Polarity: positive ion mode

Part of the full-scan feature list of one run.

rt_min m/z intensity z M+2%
16.22 185.118 8.2e0 - -
16.23 110.018 3.1e1 - -
16.23 102.129 2.9e1 - -
16.23 522.504 2.1e1 - -
16.24 538.535 3.3e1 - -
16.24 622.633 3.2e1 - -
16.24 339.349 1.9e1 - -
16.24 626.649 1.2e1 - -
16.24 110.519 5.1e0 - -
16.24 598.648 1.1e1 - -
16.24 601.544 1.0e1 - -
16.25 656.229 3.7e1 - -
16.25 638.663 2.5e1 - -
16.25 145.960 2.5e1 - -
16.25 140.961 1.5e1 - -
16.25 687.665 1.1e1 - -
16.26 644.214 4.6e1 - -
16.26 146.982 4.4e1 - -
16.26 567.572 2.0e1 - -
16.26 607.607 2.0e1 - -
16.26 157.086 1.7e1 - -
16.26 642.589 1.5e1 - -
16.26 443.334 1.5e1 - -
16.26 677.638 1.4e1 - -
16.26 667.716 1.1e1 - -
16.26 257.135 7.1e0 - -
16.27 646.626 2.8e1 - -
16.27 182.189 2.3e1 - -
16.27 593.569 2.0e1 - -
16.27 102.087 1.7e1 - -
16.27 623.646 1.6e1 - -
16.27 391.283 1.3e1 - -
16.27 223.063 1.3e1 - -
16.27 105.953 1.2e1 - -
16.27 101.507 1.0e1 - -
16.28 590.560 3.2e1 - -
16.28 618.593 2.7e1 - -
16.28 591.563 2.3e1 - -
16.28 512.516 2.2e1 - -
16.28 688.676 1.7e1 - -
16.28 171.147 1.2e1 - -
16.28 149.030 9.1e0 - -
16.29 582.595 3.1e1 - -
16.29 140.995 2.8e1 - -
16.29 223.987 2.6e1 - -
16.29 588.538 2.4e1 - -
16.29 662.662 2.1e1 - -
16.29 715.194 1.7e1 - -
16.29 226.959 1.0e1 - -
16.29 102.072 9.6e0 - -
16.30 608.606 4.4e1 - -
16.30 583.559 1.6e1 - -
16.30 584.510 1.0e1 - -
16.30 596.597 2.3e1 - -
16.30 624.632 2.1e1 - -
16.30 136.021 1.6e1 - -
16.31 606.597 4.2e1 - -
16.31 622.619 4.1e1 - -
16.31 552.549 3.8e1 - -
16.31 103.960 3.0e1 - -
16.31 538.518 2.6e1 - -
16.32 630.595 2.5e1 - -
16.32 427.304 8.4e0 - -
16.33 453.767 1.9e1 - -
16.33 241.887 1.8e1 - -
16.33 142.097 7.1e0 - -
16.33 115.961 6.1e0 - -
16.34 512.538 1.7e1 - -
16.34 101.507 7.1e0 - -
16.34 703.560 6.1e0 - -
16.35 112.515 1.9e1 - -
16.35 498.497 1.5e1 - -
16.35 535.475 1.2e1 - -
16.35 101.009 9.1e0 - -
16.35 163.987 7.1e0 - -
16.35 618.586 3.1e1 - -
16.35 182.193 3.0e1 - -
16.35 406.335 2.9e1 - -
16.35 593.576 2.3e1 - -
16.35 493.452 7.1e0 - -
16.36 600.539 1.7e1 - -
16.36 147.936 9.9e0 - -
16.36 575.530 9.1e0 - -
16.36 315.186 9.1e0 - -
16.37 632.597 3.8e1 - -
16.37 577.541 1.7e1 - -
16.37 710.687 7.1e0 - -
16.38 619.592 2.1e1 - -
16.38 355.287 1.3e1 - -
16.39 110.017 2.5e1 - -
16.39 522.503 2.1e1 - -
16.39 642.589 1.4e1 - -
16.40 606.601 3.5e1 - -
16.40 588.557 2.2e1 - -
16.40 567.572 2.1e1 - -
16.40 715.201 1.7e1 - -
16.40 149.929 1.4e1 - -
16.40 680.682 1.2e1 - -
16.40 636.638 3.2e1 - -
16.40 550.537 3.1e1 - -
16.40 610.630 2.6e1 - -
16.40 574.531 2.0e1 - -
16.40 510.512 1.9e1 - -
16.40 453.787 1.6e1 - -
16.40 186.985 1.4e1 - -
16.40 243.117 7.1e0 - -
16.41 590.568 3.0e1 1 -
16.41 229.142 1.8e1 - -
16.41 443.343 1.7e1 - -
16.41 241.882 1.4e1 - -
16.41 506.459 1.3e1 - -
16.41 147.933 1.3e1 - -
16.41 100.011 9.8e0 - -
16.42 142.960 5.1e0 - -
16.43 146.980 4.1e1 - -
16.43 103.957 2.8e1 - -
16.43 102.072 1.4e1 - -
16.43 142.094 1.3e1 - -
16.44 620.609 3.8e1 - -
16.44 618.595 2.7e1 - -
16.44 691.673 9.1e0 - -
16.45 608.607 2.8e1 - -
16.45 538.529 2.7e1 - -
16.45 545.481 1.1e1 - -
16.45 113.016 1.1e1 - -
16.46 550.525 3.3e1 - -
16.46 620.624 2.6e1 - -
16.46 576.556 2.3e1 - -
16.46 614.549 1.9e1 - -
16.46 413.276 1.8e1 - -
16.46 633.616 1.4e1 - -
16.46 598.622 1.2e1 - -
16.46 100.070 8.3e0 - -
16.46 662.642 2.5e1 - -
16.46 637.652 1.2e1 - -
16.46 619.442 8.1e0 - -
16.47 566.567 3.3e1 - -
16.47 590.558 2.5e1 - -
16.48 406.329 2.5e1 - -
16.48 229.142 1.8e1 - -
16.48 110.019 1.7e1 - -
16.48 674.653 1.5e1 - -
16.48 635.628 1.5e1 - -
16.48 520.473 1.5e1 - -
16.49 182.191 2.7e1 - -
16.49 648.641 2.3e1 - -
16.49 548.517 2.2e1 - -
16.49 570.594 1.7e1 - -
16.49 112.519 1.0e1 - -
16.50 157.085 1.4e1 - -
16.50 647.636 9.9e0 - -
16.50 470.468 6.1e0 - -
16.51 217.105 1.9e1 - -
16.51 626.200 1.8e1 - -
16.51 616.590 1.7e1 - -
16.51 547.501 1.3e1 - -
16.51 226.954 1.1e1 - -
16.51 629.558 9.2e0 - -
16.51 625.206 2.4e1 - -
16.51 610.632 2.2e1 - -
16.51 443.352 1.7e1 - -
16.51 565.559 1.4e1 - -
16.51 129.990 1.3e1 - -
16.51 245.884 1.1e1 - -
16.51 149.024 1.0e1 - -
16.51 341.271 6.1e0 - -
16.52 324.330 4.2e1 - -
16.52 149.938 1.2e1 - -
16.52 494.471 8.5e0 - -
16.52 587.526 6.1e0 - -
16.53 141.960 4.6e1 - -
16.53 539.538 1.5e1 - -
16.53 105.959 1.1e1 - -
16.53 147.932 9.1e0 - -
16.53 575.533 9.1e0 - -
16.53 707.490 8.1e0 - -
16.54 184.984 3.2e1 - -
16.54 139.991 2.5e1 - -
16.54 391.282 1.7e1 - -
16.54 124.086 1.0e1 - -
16.55 392.304 9.6e0 - -
16.56 146.986 3.8e1 - -
16.56 512.514 2.1e1 - -
16.56 646.621 2.0e1 - -
16.56 217.102 1.8e1 - -
16.56 112.089 1.4e1 - -
16.56 563.536 8.1e0 - -
16.56 274.170 5.1e0 - -
16.57 553.543 1.1e1 - -
16.57 634.630 2.1e1 - -
16.57 595.606 1.8e1 - -
16.57 627.511 5.1e0 - -
16.58 564.552 3.3e1 - -
16.58 182.195 2.8e1 - -
16.58 578.553 2.7e1 - -
16.58 624.643 2.0e1 - -
16.58 229.137 1.1e1 - -
16.59 607.594 1.8e1 - -
16.59 616.573 1.7e1 - -
16.59 589.554 1.1e1 - -
